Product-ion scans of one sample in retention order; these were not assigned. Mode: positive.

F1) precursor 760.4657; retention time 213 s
133.0836: I = 41 | 177.1110: I = 15 | 181.0480: I = 42 | 183.1155: I = 14 | 217.1065: I = 19 | 261.1253: I = 16 | 265.1004: I = 15 | 325.0926: I = 16 | 339.1175: I = 16 | 343.1043: I = 21 |
344.1063: I = 15 | 375.2107: I = 16 | 401.1556: I = 19 | 437.2368: I = 27 | 525.2908: I = 22 | 613.3488: I = 16 | 752.9598: I = 15 | 760.4619: I = 100

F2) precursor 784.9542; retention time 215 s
133.0865: I = 22 | 177.1122: I = 14 | 215.1312: I = 12 | 217.1034: I = 14 | 219.1154: I = 14 | 239.1455: I = 14 | 283.1778: I = 14 | 305.1534: I = 17 | 343.1897: I = 12 | 393.2038: I = 17 |
479.2482: I = 18 | 645.3547: I = 12 | 773.9549: I = 12 | 776.4377: I = 21 | 782.4669: I = 97 | 782.9763: I = 66 | 783.2416: I = 23 | 784.9512: I = 100

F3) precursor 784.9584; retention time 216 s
105.0697: I = 8 | 133.0837: I = 11 | 177.1141: I = 15 | 239.1414: I = 9 | 266.1071: I = 9 | 363.1757: I = 9 | 364.1827: I = 9 | 365.1334: I = 100 | 365.1916: I = 23 | 366.1404: I = 21 |
366.1866: I = 11 | 367.2462: I = 10 | 379.2142: I = 9 | 578.0524: I = 8 | 782.4724: I = 18 | 782.9780: I = 31 | 783.2445: I = 10 | 784.9495: I = 18

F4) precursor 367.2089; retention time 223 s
107.0805: I = 13 | 131.1141: I = 7 | 138.9990: I = 7 | 143.0694: I = 7 | 165.0783: I = 7 | 166.0946: I = 7 | 181.1003: I = 6 | 193.0916: I = 7 | 195.0968: I = 41 | 201.0907: I = 8 |
205.0856: I = 6 | 248.1345: I = 7 | 265.1360: I = 7 | 274.1373: I = 7 | 351.2238: I = 7 | 365.1359: I = 100 | 365.1908: I = 24 | 367.2054: I = 25

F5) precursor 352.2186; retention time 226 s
111.0777: I = 21 | 141.0530: I = 22 | 143.1077: I = 25 | 158.0585: I = 22 | 161.1277: I = 22 | 163.1098: I = 22 | 192.0738: I = 24 | 195.1000: I = 21 | 196.0816: I = 23 | 205.0716: I = 22 |
211.1304: I = 34 | 239.0988: I = 21 | 264.0894: I = 33 | 318.9457: I = 24 | 331.9757: I = 22 | 335.2144: I = 24 | 350.1955: I = 39 | 352.2190: I = 100

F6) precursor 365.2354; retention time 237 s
128.0589: I = 57 | 165.0861: I = 59 | 188.1073: I = 51 | 195.1015: I = 54 | 244.1080: I = 51 | 245.1497: I = 68 | 275.0897: I = 57 | 287.1360: I = 68 | 291.1693: I = 62 | 305.9260: I = 54 |
363.1807: I = 68 | 363.2167: I = 100

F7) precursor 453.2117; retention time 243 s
116.9704: I = 14 | 137.0556: I = 14 | 175.1171: I = 16 | 216.0797: I = 17 | 218.1244: I = 14 | 245.1369: I = 14 | 261.1218: I = 15 | 262.1120: I = 16 | 277.1706: I = 15 | 289.1470: I = 15 |
309.1616: I = 16 | 345.2363: I = 14 | 432.1572: I = 15 | 433.2014: I = 22 | 434.2026: I = 40 | 451.2263: I = 26 | 451.2627: I = 100 | 453.2052: I = 31

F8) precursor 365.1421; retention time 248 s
135.1143: I = 68 | 155.0878: I = 68 | 164.1038: I = 65 | 185.1573: I = 68 | 209.1397: I = 74 | 214.0677: I = 61 | 216.0387: I = 68 | 243.0990: I = 68 | 244.1044: I = 65 | 316.6554: I = 65 |
327.2485: I = 58 | 333.1533: I = 74 | 363.1750: I = 100

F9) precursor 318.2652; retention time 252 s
150.0515: I = 5 | 151.0663: I = 7 | 151.0981: I = 6 | 161.0671: I = 7 | 164.0760: I = 6 | 177.0512: I = 6 | 183.1692: I = 6 | 197.1631: I = 6 | 199.0800: I = 7 | 199.1669: I = 82 |
200.1736: I = 20 | 202.0986: I = 5 | 207.0979: I = 6 | 275.0633: I = 6 | 281.1506: I = 6 | 283.1577: I = 6 | 289.1001: I = 6 | 318.2632: I = 100

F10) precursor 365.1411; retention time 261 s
110.9728: I = 18 | 111.9909: I = 17 | 145.1291: I = 17 | 167.0691: I = 16 | 171.1358: I = 16 | 173.1191: I = 19 | 183.0680: I = 28 | 194.0764: I = 16 | 201.0810: I = 17 | 237.0979: I = 29 |
239.1354: I = 17 | 274.1472: I = 16 | 308.1833: I = 21 | 309.1998: I = 16 | 310.2145: I = 16 | 327.1820: I = 40 | 345.2003: I = 54 | 363.2004: I = 100

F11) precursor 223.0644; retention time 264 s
91.0493: I = 17 | 105.0352: I = 20 | 115.0050: I = 18 | 118.9962: I = 19 | 123.1173: I = 18 | 151.0223: I = 31 | 152.0208: I = 19 | 161.0923: I = 19 | 162.9625: I = 19 | 165.0401: I = 24 |
169.0305: I = 18 | 185.0981: I = 21 | 202.9955: I = 19 | 207.0344: I = 100 | 209.0174: I = 46 | 210.0108: I = 31 | 210.9871: I = 19 | 223.0647: I = 41

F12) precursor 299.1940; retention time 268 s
93.0559: I = 11 | 104.9963: I = 9 | 136.0751: I = 10 | 167.0407: I = 9 | 188.0743: I = 9 | 198.9227: I = 9 | 200.1984: I = 20 | 236.2371: I = 11 | 237.1103: I = 11 | 239.2348: I = 13 |
248.1124: I = 9 | 249.2191: I = 9 | 254.2504: I = 9 | 257.2485: I = 21 | 266.2459: I = 100 | 280.2009: I = 10 | 284.2554: I = 11 | 299.1937: I = 15

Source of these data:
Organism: Homo sapiens
Acquired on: maXis
Material: skin swab
Study: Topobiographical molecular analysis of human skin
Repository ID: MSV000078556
